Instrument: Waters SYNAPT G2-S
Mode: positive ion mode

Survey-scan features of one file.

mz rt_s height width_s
165.095 339 3.0e2 13
538.177 339 2.0e2 41
542.580 339 1.8e2 24
874.302 341 3.5e2 21
1022.345 341 2.9e2 55
711.226 341 2.5e2 22
302.194 344 2.7e2 30
219.181 344 2.5e2 61
332.959 344 2.3e2 41
374.380 344 2.0e2 33
332.908 344 1.8e2 24
171.142 346 3.3e2 24
272.255 346 3.0e2 54
331.208 346 2.4e2 76
133.079 346 2.2e2 63
846.283 346 1.6e2 24
818.382 346 1.5e2 28
543.580 348 2.4e2 13
768.269 348 2.0e2 18
1059.334 348 1.7e2 13
1129.345 350 2.4e2 18
231.247 350 2.3e2 20
259.249 350 2.0e2 28
408.364 350 2.0e2 46
409.186 352 3.4e2 48
341.017 352 3.3e2 32
332.875 352 2.4e2 15
332.861 352 1.5e2 11
430.444 354 2.7e2 24
211.140 354 2.6e2 21
274.258 354 2.0e2 15
129.094 357 3.4e2 17
197.122 357 3.4e2 34
347.313 357 2.9e2 15
837.266 359 3.1e2 24
430.092 359 2.8e2 19
613.197 359 2.5e2 41
349.329 359 2.3e2 19
333.362 359 2.2e2 24
112.888 359 1.9e2 24
